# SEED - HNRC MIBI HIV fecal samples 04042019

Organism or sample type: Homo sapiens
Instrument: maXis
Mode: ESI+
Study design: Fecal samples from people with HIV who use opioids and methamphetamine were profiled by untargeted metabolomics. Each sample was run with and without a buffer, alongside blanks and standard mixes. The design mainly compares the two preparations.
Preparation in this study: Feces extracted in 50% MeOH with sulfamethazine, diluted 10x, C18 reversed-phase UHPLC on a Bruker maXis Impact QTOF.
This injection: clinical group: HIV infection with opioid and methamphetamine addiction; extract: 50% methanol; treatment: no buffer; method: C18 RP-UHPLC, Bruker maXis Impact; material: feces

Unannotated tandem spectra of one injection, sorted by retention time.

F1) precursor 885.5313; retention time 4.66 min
343.1722,769 466.2441,337 468.2595,700 469.2620,212 591.3299,978 592.3333,388 593.3438,600 594.3486,203 758.4311,266 759.4305,189
760.4442,1288 761.4460,573 883.5144,1557 885.5309,9999

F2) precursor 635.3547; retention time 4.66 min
148.0759,1160 180.1046,1871 202.0873,1545 204.0660,829 206.0815,958 327.1747,1290 328.1764,333 331.1691,9999 332.1735,2170 347.1682,318
635.3562,1200

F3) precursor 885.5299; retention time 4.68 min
343.1720,1246 344.1757,269 466.2448,281 468.2589,1315 469.2619,398 591.3302,319 593.3452,1061 594.3491,373 758.4263,248 759.4350,229
760.4428,1755 761.4467,820 883.5142,1625 885.5300,9999

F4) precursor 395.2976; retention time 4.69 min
145.1037,5253 147.0845,5327 163.0771,8466 173.1325,6166 175.0789,7699 180.1060,5693 189.1304,5546 213.1680,9818 231.1759,6093 245.1935,7880
330.2535,7260 359.2767,8573 377.2868,9999 395.2954,5366

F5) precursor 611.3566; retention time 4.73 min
108.0825,668 150.0938,3383 166.0890,953 168.1048,9999 169.1080,1031 180.1042,473 194.0847,406 233.1692,556 275.1809,4182 276.1840,837
293.1915,7387 294.1952,1445 319.1717,442 611.3553,400

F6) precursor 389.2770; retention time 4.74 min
109.1027,1193 135.1190,1470 147.1191,1971 149.1348,1578 161.1352,1741 201.1672,1166 215.1839,1966 221.1580,1157 247.1737,1932 261.1902,1561
275.2056,1208 357.2858,9999 358.2884,1416 374.3131,5107

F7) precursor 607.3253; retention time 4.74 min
108.0822,603 148.0783,460 150.0935,3191 166.0891,1582 168.1048,9999 169.1080,527 180.1051,541 194.0848,562 233.1704,466 275.1810,4250
293.1917,6865 294.1951,627 301.1598,1213 319.1718,519

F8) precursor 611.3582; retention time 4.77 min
108.0822,638 126.0931,420 150.0939,3357 151.0972,389 168.1049,9999 169.1079,912 180.1051,777 233.1694,478 275.1809,3838 276.1851,738
293.1915,6567 294.1953,1329 301.1621,594 611.3578,379

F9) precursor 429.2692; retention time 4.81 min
136.1140,9999 137.1160,1051 140.1084,487 159.1194,558 161.1343,547 180.1050,690 255.2141,590 259.1856,1816 273.2269,1205 303.1758,1462
304.1771,444 412.3242,547 427.2575,874 429.2697,8012

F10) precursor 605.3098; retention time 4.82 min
126.0930,345 168.1046,349 180.1055,663 255.1541,865 301.1606,9999 302.1660,1896 343.1363,746 408.2364,743 418.2222,360 436.2310,831
437.2398,561 484.2547,784 587.2968,1826 588.3025,897

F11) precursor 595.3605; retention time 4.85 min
126.0930,1210 133.0882,760 168.1051,1062 180.1045,2802 301.1600,4887 345.1885,5683 346.1909,1027 468.2573,1240 470.2736,9999 471.2762,3098
472.2774,763 533.3262,911 593.3438,6078 595.3596,7978

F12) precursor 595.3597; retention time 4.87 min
180.1052,1852 241.1381,752 301.1599,8266 302.1625,1344 303.1726,841 345.1884,2920 346.1935,713 395.2644,860 468.2572,1357 470.2743,6533
471.2788,2109 533.3251,1366 593.3450,9999 595.3593,5209

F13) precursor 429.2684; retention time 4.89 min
126.0929,1909 161.1359,1247 166.0878,1237 180.1059,923 243.1535,7714 244.1576,1507 258.1546,902 286.1473,2132 303.1760,6098 304.1800,1068
368.2391,3044 390.2710,807 408.2815,1437 429.2693,9999

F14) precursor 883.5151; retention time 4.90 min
303.1761,231 343.1728,296 466.2435,2110 467.2456,531 468.2585,532 469.2623,209 591.3297,876 592.3340,274 593.3424,487 758.4291,1438
759.4334,967 760.4409,497 881.5006,673 883.5140,9999

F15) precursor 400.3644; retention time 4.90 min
398.3489,9999 400.3628,2169

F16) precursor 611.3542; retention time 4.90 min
126.0932,469 180.1054,991 317.1551,2719 318.1593,587 331.1712,1885 332.1726,483 343.1717,1307 361.1811,748 468.2591,712 484.2542,9999
485.2580,2754 486.2657,1460 487.2735,443 609.3399,1529

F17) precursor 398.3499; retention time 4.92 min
93.0721,114 107.0526,161 123.1193,121 145.1028,144 157.1028,129 159.1205,112 168.1043,107 171.1207,145 173.1318,108 175.1491,160
229.1396,144 289.1576,242 290.1614,274 398.3506,9999

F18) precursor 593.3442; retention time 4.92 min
266.1029,1616 292.1184,742 301.1609,2636 308.1510,1921 345.1873,826 396.1682,1116 438.2155,1189 456.2271,9999 457.2299,2788 470.2741,1466
482.2071,2116 483.2109,629 533.3215,549 593.3449,2910

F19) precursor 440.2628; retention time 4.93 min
108.0849,699 109.1017,706 126.0929,1352 145.1025,680 147.1197,1020 151.0759,626 159.1196,806 271.1543,637 286.1728,1133 287.1812,4384
288.1846,897 314.1689,829 315.1755,9999 316.1779,2196

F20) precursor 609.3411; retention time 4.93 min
126.0935,557 180.1054,551 317.1549,2746 318.1581,647 331.1725,2044 332.1784,358 343.1718,923 361.1854,551 468.2587,1022 469.2641,382
484.2545,9999 485.2578,3398 486.2656,1755 609.3405,1498

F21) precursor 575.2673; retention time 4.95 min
250.1076,2241 251.1114,493 276.1241,796 292.1557,2428 293.1590,531 362.1625,665 380.1738,1384 422.2217,1359 423.2250,417 440.2326,9999
441.2360,3022 442.2390,429 466.2126,1080 575.2673,506

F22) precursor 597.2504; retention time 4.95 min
345.1893,252 440.2320,1238 441.2349,372 453.1387,308 470.2745,435 471.1479,341 488.1950,1023 489.1617,396 489.1964,322 509.1659,338
527.1748,441 535.2483,735 595.3619,371 597.2497,9999

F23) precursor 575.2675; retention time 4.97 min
250.1076,3254 251.1107,707 276.1243,1152 292.1552,3164 293.1587,698 362.1625,901 380.1735,1661 381.1774,458 422.2214,1528 423.2248,496
440.2322,9999 441.2357,3054 442.2390,444 466.2124,1169

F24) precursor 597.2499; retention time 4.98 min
180.1049,949 303.1762,277 345.1888,998 346.1890,240 440.2334,393 470.2748,1725 471.2805,552 488.1951,851 489.1982,300 535.2490,627
536.2521,240 595.2350,292 595.3622,1350 597.2495,9999

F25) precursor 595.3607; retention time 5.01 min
134.0979,2346 178.0882,3723 180.1051,9477 181.1091,1182 259.1831,1155 303.1754,2466 343.1723,1045 344.1825,1213 345.1879,6879 346.1914,2457
470.2746,9999 471.2769,4467 593.3419,1443 595.3620,9228

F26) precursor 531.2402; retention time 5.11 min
250.1070,910 254.1011,304 276.1228,790 336.1470,1016 354.1570,3715 355.1606,951 396.2043,9999 397.2082,2822 398.2114,391 422.1848,2563
423.1865,701 531.2415,445

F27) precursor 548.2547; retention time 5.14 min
69.0330,1207 113.0617,1404 156.0134,9999 202.1627,912 241.1057,2490 299.1829,1009 300.1895,2243 392.2055,4253 393.2129,896 422.2520,3830
423.2574,1080 545.3159,1277 545.3552,2817 546.3615,1772

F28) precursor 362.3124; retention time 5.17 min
91.0551,6049 92.0597,377 107.0869,506 126.0929,423 159.1199,336 270.2481,7890 271.2503,638 281.2339,366 362.3131,9999

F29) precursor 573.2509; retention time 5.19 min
250.1061,1108 280.1541,1194 292.0842,1225 292.1549,1636 294.1339,1681 296.1505,1059 306.1352,1933 308.1508,9999 309.1526,2678 436.2018,980
438.2178,7553 439.2213,2605 505.3501,1460 573.2497,2695

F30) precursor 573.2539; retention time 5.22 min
250.1064,3957 278.1365,1120 290.1393,4997 291.1421,1409 292.1555,5922 293.1603,1990 308.1499,1274 316.1582,1411 420.2019,2900 438.2157,9999
439.2182,3423 464.1966,2715 505.3457,1278 573.2516,7304
